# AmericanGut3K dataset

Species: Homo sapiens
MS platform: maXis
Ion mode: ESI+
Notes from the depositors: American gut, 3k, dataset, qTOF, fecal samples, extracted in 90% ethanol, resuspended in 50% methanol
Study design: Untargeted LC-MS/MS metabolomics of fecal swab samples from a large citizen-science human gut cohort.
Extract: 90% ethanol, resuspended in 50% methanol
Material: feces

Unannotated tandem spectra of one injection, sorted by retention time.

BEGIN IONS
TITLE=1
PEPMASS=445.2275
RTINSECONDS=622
443.2979 999
399.2277 751
443.3266 503
353.1944 337
338.4068 289
233.1558 234
402.9822 213
309.8333 179
400.2291 179
314.0222 172
250.0525 151
372.3680 151
443.2653 151
225.0954 138
END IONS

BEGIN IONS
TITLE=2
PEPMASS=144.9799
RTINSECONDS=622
121.9660 999
144.9830 325
131.9613 191
127.9757 50
END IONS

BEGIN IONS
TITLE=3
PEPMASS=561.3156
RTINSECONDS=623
559.5233 999
559.3789 707
515.3230 211
516.3188 123
559.4764 108
411.2770 81
165.1263 77
331.0703 77
127.0602 72
143.1051 70
153.1262 66
558.5015 66
559.0594 66
133.0991 61
END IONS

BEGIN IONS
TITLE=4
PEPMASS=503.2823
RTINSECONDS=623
503.2824 999
457.2835 275
501.3449 110
501.4076 101
184.8851 81
408.0734 81
319.1339 75
499.5006 75
341.1007 70
437.9141 70
461.2128 64
501.3040 64
236.2341 55
477.8371 55
END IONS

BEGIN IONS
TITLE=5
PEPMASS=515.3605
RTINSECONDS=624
515.3563 999
512.5041 91
497.4781 44
286.9828 40
312.0450 35
471.3311 35
513.5765 35
474.2337 34
512.3723 34
513.3146 34
165.0868 30
235.1285 30
257.2347 30
470.3033 27
END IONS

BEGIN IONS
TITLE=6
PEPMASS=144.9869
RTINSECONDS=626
121.9664 999
131.9612 143
END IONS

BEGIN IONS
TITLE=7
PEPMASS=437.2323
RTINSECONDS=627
98.9839 999
437.2375 269
435.2025 96
324.2635 72
371.9605 65
162.9994 59
300.1513 59
379.3288 56
379.1653 52
392.9561 46
434.9143 46
END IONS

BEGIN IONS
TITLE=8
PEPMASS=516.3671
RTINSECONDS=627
471.0361 999
469.3070 974
232.1294 949
502.6135 825
479.1739 775
513.2285 675
372.3604 649
513.2771 649
177.1141 600
235.1688 550
470.3097 550
514.3209 550
514.8619 525
311.3001 475
END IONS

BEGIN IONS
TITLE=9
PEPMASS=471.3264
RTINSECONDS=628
471.3257 999
98.0615 149
183.0605 93
468.2636 90
468.5270 90
268.2958 71
411.0396 59
301.2012 56
469.2241 53
469.3492 50
END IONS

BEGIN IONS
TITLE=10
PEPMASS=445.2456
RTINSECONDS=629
445.2421 999
443.3006 424
399.2377 180
443.3402 130
442.7284 77
87.0466 70
353.1841 68
409.6603 66
309.1283 62
403.2036 58
249.2086 54
341.1915 50
442.2878 43
344.2229 35
END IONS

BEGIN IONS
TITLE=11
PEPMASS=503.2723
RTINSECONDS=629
501.3455 999
500.4472 838
351.1406 709
311.2702 596
122.0705 564
168.0773 532
347.2632 451
293.3067 435
458.2634 435
432.9866 419
454.9226 387
500.5078 387
501.2980 371
342.1886 338
END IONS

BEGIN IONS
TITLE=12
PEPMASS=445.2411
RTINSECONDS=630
445.2381 999
443.2959 225
399.2292 130
443.2232 127
255.0432 109
372.3727 92
162.1337 77
146.0836 65
353.2054 65
287.2456 47
345.1752 47
END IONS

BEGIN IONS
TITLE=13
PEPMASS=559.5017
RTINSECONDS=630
87.0420 999
203.1258 794
515.3109 764
556.3867 691
312.9929 588
261.1798 544
515.3453 485
557.5688 426
349.2586 412
557.4473 412
178.1641 397
365.9736 397
195.0922 367
490.9155 367
END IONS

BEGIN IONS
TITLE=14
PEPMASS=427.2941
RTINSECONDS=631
165.0901 999
425.3793 611
217.2337 500
381.2592 407
250.1467 388
373.3730 352
425.3317 314
90.9773 296
END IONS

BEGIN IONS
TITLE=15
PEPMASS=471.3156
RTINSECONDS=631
387.9966 999
246.0783 744
181.0472 723
454.4135 723
469.3505 680
468.5399 659
161.0211 616
424.7873 616
469.3908 531
427.2644 510
468.4281 510
290.1424 489
233.0727 468
437.8296 340
END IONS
